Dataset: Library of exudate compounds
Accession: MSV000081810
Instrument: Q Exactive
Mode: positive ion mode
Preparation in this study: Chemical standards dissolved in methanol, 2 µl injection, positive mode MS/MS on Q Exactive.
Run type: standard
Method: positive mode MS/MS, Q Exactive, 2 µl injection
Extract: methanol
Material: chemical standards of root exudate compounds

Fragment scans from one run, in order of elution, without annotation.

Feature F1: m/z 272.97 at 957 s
58.9547,39; 103.1384,46; 104.9931,594; 107.9675,465; 128.9541,107; 186.9952,215; 189.9705,85; 215.0525,100; 272.9707,1000.

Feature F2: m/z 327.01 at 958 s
98.9850,1000; 174.9928,691; 244.9329,33; 251.0006,305; 327.0101,43.

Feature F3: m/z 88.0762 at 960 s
70.0662,241; 72.0454,63; 72.0818,241; 88.0766,1000.

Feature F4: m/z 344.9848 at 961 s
104.9930,708; 180.9565,48; 262.9600,40; 262.9822,1000; 263.9852,50; 344.9858,167.

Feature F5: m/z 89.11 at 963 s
70.0661,184; 72.0454,195; 72.0818,1000.

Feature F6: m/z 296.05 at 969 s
87.0451,46; 88.0766,206; 128.9542,603; 184.0197,1000; 234.9186,76; 240.0821,483; 250.9884,264; 269.0350,93.

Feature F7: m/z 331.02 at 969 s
59.0615,1000; 60.0567,84; 98.9849,542; 104.9933,40; 174.9929,98; 176.9894,170; 252.9971,77; 272.9702,292.

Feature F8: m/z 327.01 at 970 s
98.9849,1000; 128.9541,56; 174.9927,578; 244.9320,39; 251.0009,229; 327.0084,40.

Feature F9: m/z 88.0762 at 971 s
70.0661,239; 71.0694,8; 72.0454,63; 72.0818,242; 88.0766,1000.

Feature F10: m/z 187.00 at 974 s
88.0225,115; 104.9931,1000.

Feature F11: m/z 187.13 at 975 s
88.0225,113; 104.9931,1000; 187.1270,149.

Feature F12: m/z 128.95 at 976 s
62.9828,1000; 69.0710,42; 70.0408,98; 83.0865,47; 87.0675,736; 112.0763,36.

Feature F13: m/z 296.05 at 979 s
88.0767,157; 128.9539,393; 184.0200,1000; 206.0948,46; 234.9186,78; 240.0828,652; 250.9894,389; 252.0246,56; 269.0345,269; 271.7539,36; 291.2195,43.

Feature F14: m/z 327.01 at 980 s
98.9850,1000; 128.9544,42; 174.9929,582; 251.0011,256; 327.0084,30.

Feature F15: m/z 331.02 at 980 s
59.0615,1000; 60.0565,42; 98.9850,524; 128.9541,46; 174.9928,122; 176.9903,155; 252.9995,103; 254.9945,31; 272.9707,305.

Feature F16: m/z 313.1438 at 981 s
91.0551,1000; 92.0586,40; 149.0240,504; 205.0863,32; 272.9706,308.

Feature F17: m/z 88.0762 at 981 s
70.0662,233; 72.0455,67; 72.0818,229; 88.0766,1000.

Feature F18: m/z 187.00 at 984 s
88.0225,149; 104.9931,1000.

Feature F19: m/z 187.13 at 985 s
88.0225,145; 104.9931,1000; 187.1270,205.

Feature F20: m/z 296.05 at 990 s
73.0053,31; 88.0766,222; 128.9541,350; 184.0197,1000; 208.9780,32; 234.9182,57; 240.0830,542; 250.9888,442; 269.0354,350.

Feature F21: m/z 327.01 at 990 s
98.9849,1000; 174.9927,523; 251.0009,185; 327.0094,47.

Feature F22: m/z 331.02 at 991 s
59.0615,1000; 60.0567,81; 98.9850,798; 128.9540,36; 174.9931,158; 176.9899,234; 252.9977,131; 254.9951,55; 272.9705,288; 304.0127,34.

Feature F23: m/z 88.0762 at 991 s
70.0661,248; 72.0454,75; 72.0818,245; 88.0765,1000.

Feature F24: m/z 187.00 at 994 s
88.0224,197; 104.9930,1000; 163.0187,43; 181.0294,41.

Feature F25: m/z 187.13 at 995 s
88.0224,198; 104.9930,1000; 187.1268,262.

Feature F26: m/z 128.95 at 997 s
55.0553,31; 62.9828,825; 69.0709,128; 70.0410,112; 83.0865,43; 87.0675,1000; 111.0812,35; 112.0766,44.

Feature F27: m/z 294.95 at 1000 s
88.0766,18; 128.9542,105; 157.0502,25; 184.0198,110; 196.8597,13; 203.0927,18; 240.0834,70; 250.9892,80; 269.0360,51; 282.8087,15; 294.9529,1000.

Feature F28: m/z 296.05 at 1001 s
88.0766,173; 128.9541,226; 184.0200,1000; 185.8214,36; 200.8995,32; 240.0825,466; 250.9895,424; 252.0254,34; 269.0354,331.

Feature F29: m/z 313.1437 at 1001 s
91.0552,1000; 92.0584,54; 149.0240,553; 205.0872,34; 272.9706,241.

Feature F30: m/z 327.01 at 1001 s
98.9850,1000; 174.9928,555; 251.0009,210; 327.0089,39.

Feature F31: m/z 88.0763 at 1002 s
70.0661,257; 72.0453,78; 72.0817,225; 88.0765,1000.

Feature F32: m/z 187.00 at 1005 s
88.0224,273; 104.9930,1000; 163.0188,48; 181.0291,56.

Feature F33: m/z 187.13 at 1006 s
83.0865,34; 88.0224,251; 104.9930,1000; 181.0295,35; 187.1270,361.

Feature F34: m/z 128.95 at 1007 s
55.0552,40; 62.9828,611; 69.0709,37; 70.0410,52; 83.0864,124; 87.0675,1000; 88.0764,31; 112.0763,42.

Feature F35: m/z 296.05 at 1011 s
58.8943,35; 59.0501,43; 69.0992,38; 88.0767,260; 128.9542,200; 152.8654,42; 184.0199,1000; 234.9183,57; 236.9996,90; 240.0829,506; 241.9869,60; 250.9887,540; 255.0092,98; 269.0346,329.

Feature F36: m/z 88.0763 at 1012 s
70.0662,233; 72.0454,78; 72.0818,225; 88.0766,1000.

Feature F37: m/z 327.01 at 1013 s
98.9850,1000; 174.9927,555; 251.0008,228; 327.0083,35.

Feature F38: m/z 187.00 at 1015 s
83.0866,42; 88.0225,365; 104.9931,1000; 163.0189,92; 181.0293,78.

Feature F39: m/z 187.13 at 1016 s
83.0864,49; 88.0225,365; 104.9931,1000; 163.0189,44; 181.0298,40; 187.1270,498.

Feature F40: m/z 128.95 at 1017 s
62.9828,395; 69.0710,44; 70.0410,110; 83.0864,47; 87.0675,1000; 112.0763,34.

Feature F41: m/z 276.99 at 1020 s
62.9828,99; 100.9592,72; 104.9929,234; 118.9723,72; 126.9748,86; 152.9906,39; 157.0502,575; 170.9645,246; 186.9963,43; 196.9800,147; 203.0923,96; 240.9709,297; 258.9810,1000; 276.9915,980.

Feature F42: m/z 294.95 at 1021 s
59.0431,13; 94.9681,15; 104.9540,18; 128.9541,17; 184.0196,112; 194.1566,19; 203.0934,17; 218.8691,17; 236.9990,34; 240.0830,72; 250.9890,102; 255.0092,74; 269.0356,36; 294.9528,1000.

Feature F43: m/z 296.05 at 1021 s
88.0764,269; 103.0762,40; 116.9930,42; 128.9547,53; 140.8206,35; 168.1937,39; 184.0199,1000; 223.9769,49; 236.9986,478; 240.0823,530; 241.9869,54; 250.9891,618; 255.0097,427; 269.0359,478.

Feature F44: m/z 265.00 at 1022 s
104.9929,34; 223.9773,474; 241.9882,1000; 256.0039,274.

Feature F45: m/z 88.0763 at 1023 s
70.0662,254; 72.0454,66; 72.0818,220; 88.0766,1000.

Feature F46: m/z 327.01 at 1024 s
98.9850,1000; 174.9928,546; 251.0010,217.

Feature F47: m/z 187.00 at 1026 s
83.0865,50; 88.0224,442; 104.9930,1000; 163.0185,117; 181.0291,126.

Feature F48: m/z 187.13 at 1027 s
83.0865,63; 88.0224,485; 104.9931,1000; 163.0187,56; 181.0292,54; 187.1270,699.

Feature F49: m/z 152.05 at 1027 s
58.0662,104; 59.0501,13; 59.0740,149; 89.0605,34; 152.0478,1000.

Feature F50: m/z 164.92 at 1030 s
101.0092,54; 119.0195,294; 124.0248,79; 137.0300,80; 142.0354,1000; 143.0366,48; 160.0460,171; 164.9211,592.

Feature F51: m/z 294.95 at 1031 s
59.0502,25; 157.0502,35; 184.0195,210; 203.0896,26; 225.0438,45; 240.0828,109; 249.3073,28; 250.9890,357; 269.0354,224; 269.8233,34; 294.9529,1000.

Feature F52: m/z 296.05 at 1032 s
59.0632,33; 88.0768,187; 128.8930,34; 168.0422,52; 184.0198,1000; 223.9784,75; 236.9986,49; 240.0820,558; 241.9878,85; 250.9884,954; 255.0097,80; 269.0357,588; 291.2540,38.

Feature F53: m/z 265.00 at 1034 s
164.9210,84; 166.9171,77; 223.9774,430; 241.9882,1000; 256.0039,345.

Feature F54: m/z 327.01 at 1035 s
98.9850,1000; 174.9928,543; 251.0008,243.

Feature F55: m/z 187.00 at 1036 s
83.0865,94; 88.0224,606; 104.9931,1000; 142.0690,39; 163.0185,145; 181.0293,137.

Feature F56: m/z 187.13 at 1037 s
83.0865,88; 88.0224,661; 104.9931,1000; 105.0490,31; 142.0687,34; 163.0189,73; 181.0294,68; 187.1269,889.

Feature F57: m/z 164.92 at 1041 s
101.0095,51; 119.0196,299; 124.0247,77; 137.0297,101; 142.0355,1000; 160.0460,169; 164.9212,429.

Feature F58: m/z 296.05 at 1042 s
88.0769,148; 116.9508,34; 128.9538,39; 140.1405,35; 147.0484,34; 184.0199,1000; 201.9023,41; 236.9992,151; 240.0828,565; 241.9892,53; 250.9891,640; 255.0095,135; 269.0358,357.

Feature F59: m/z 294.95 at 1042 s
57.0675,16; 73.0758,15; 75.9316,14; 86.8873,15; 89.9164,16; 128.9539,19; 157.0502,32; 184.0201,139; 218.1780,17; 240.0827,95; 250.9891,192; 255.0098,28; 269.0351,71; 294.9527,1000.

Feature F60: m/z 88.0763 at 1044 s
70.0662,240; 72.0454,58; 72.0818,234; 88.0766,1000.

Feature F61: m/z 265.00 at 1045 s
107.9677,31; 223.9777,442; 241.9884,1000; 256.0041,335.

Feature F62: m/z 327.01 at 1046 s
98.9850,1000; 174.9929,544; 251.0009,223.

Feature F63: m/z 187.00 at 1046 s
83.0865,69; 88.0224,627; 104.9930,1000; 142.0690,43; 163.0186,170; 181.0294,143.

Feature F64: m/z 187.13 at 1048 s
83.0866,86; 88.0224,600; 104.9930,1000; 142.0691,34; 163.0187,84; 181.0295,90; 187.1269,836.

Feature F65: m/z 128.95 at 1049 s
55.0554,36; 62.9828,376; 69.0709,47; 70.0410,110; 83.0866,31; 86.0972,37; 87.0674,1000; 112.0766,45.

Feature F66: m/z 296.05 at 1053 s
63.9162,35; 72.9231,31; 88.0766,178; 127.8871,39; 128.9542,77; 168.0432,40; 184.0195,1000; 236.9987,174; 240.0821,700; 250.9889,680; 255.0095,57; 269.0362,414; 296.0469,47.

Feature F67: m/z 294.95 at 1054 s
79.0438,16; 128.9546,26; 157.0499,34; 184.0196,166; 203.0929,34; 236.9986,35; 240.0829,115; 250.9888,151; 269.0351,123; 294.9526,1000.

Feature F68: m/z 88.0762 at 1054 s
70.0661,253; 72.0454,75; 72.0818,238; 88.0766,1000.

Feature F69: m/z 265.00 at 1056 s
107.9677,32; 223.9776,497; 241.9881,1000; 256.0042,351.

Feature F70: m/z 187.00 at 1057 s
83.0865,77; 88.0224,626; 104.9931,1000; 105.0488,44; 142.0690,45; 163.0187,167; 181.0292,164.

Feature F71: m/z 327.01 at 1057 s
98.9850,1000; 174.9928,501; 251.0009,214.

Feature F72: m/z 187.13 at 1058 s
83.0864,104; 88.0224,659; 104.9930,990; 142.0691,33; 163.0188,97; 181.0293,83; 187.1269,1000.

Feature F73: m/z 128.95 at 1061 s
55.0553,33; 62.9828,363; 69.0710,103; 70.0409,144; 83.0864,101; 86.0971,34; 87.0674,1000; 88.0767,32.

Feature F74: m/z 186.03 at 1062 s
83.0864,44; 88.0224,322; 104.9931,1000; 163.0188,457; 181.0294,459.

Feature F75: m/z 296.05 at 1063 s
87.0450,38; 88.0766,191; 117.0920,39; 129.0990,34; 158.1375,36; 184.0198,1000; 223.9780,64; 236.9993,149; 240.0826,536; 241.9885,46; 250.9883,674; 255.0096,162; 269.0359,430.

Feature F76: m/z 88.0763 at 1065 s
70.0662,242; 72.0454,74; 72.0818,210; 88.0766,1000.

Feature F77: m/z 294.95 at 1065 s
52.0157,14; 78.1126,15; 116.9628,17; 128.9544,24; 157.0501,73; 184.0201,112; 203.0929,24; 207.9394,17; 240.0828,82; 250.9875,140; 269.0354,95; 289.0159,19; 294.9528,1000.

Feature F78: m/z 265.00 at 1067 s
104.9931,31; 223.9775,491; 241.9883,1000; 256.0040,307.

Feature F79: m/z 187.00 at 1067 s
83.0865,87; 88.0224,750; 104.9930,1000; 105.0488,37; 142.0693,43; 163.0186,200; 181.0292,196.

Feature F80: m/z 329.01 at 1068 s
98.9850,1000; 174.9927,352; 176.9897,166; 251.0007,75; 252.9978,148.

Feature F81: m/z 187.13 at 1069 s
83.0865,92; 88.0225,636; 104.9931,1000; 105.0490,34; 142.0689,36; 163.0185,88; 181.0294,109; 187.1269,869.

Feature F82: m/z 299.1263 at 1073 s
130.9390,358; 153.0142,97; 187.0017,1000; 243.0644,163.

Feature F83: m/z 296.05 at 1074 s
60.0872,31; 88.0766,207; 128.9543,66; 184.0198,1000; 192.0014,40; 223.9778,53; 236.9993,54; 240.0820,572; 250.9890,720; 255.0096,87; 269.0355,483; 296.0474,43.

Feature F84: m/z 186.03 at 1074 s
83.0865,46; 88.0224,356; 104.9930,1000; 163.0187,547; 181.0293,531.

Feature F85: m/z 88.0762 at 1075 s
70.0662,249; 72.0454,67; 72.0818,229; 88.0766,1000.

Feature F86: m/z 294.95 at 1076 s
60.0223,15; 88.0765,16; 126.1674,14; 128.9541,27; 157.0511,26; 184.0201,122; 203.0927,58; 236.9973,16; 240.0826,65; 250.9887,148; 269.0358,79; 294.9529,1000.

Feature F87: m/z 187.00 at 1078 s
83.0865,78; 88.0224,676; 104.9930,1000; 105.0487,36; 142.0693,33; 163.0186,186; 181.0294,193.

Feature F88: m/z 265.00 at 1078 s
223.9777,442; 241.9882,1000; 256.0041,361.

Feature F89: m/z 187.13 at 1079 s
83.0864,108; 88.0224,733; 104.9930,932; 105.9964,29; 142.0693,42; 163.0186,117; 181.0295,95; 187.1269,1000.

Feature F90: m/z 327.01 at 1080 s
98.9850,1000; 174.9928,503; 251.0006,207; 327.0084,46.

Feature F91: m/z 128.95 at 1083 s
55.0554,34; 62.9828,365; 69.0709,38; 70.0410,107; 83.0867,57; 86.0972,47; 87.0675,1000; 88.0764,33; 112.0764,46.
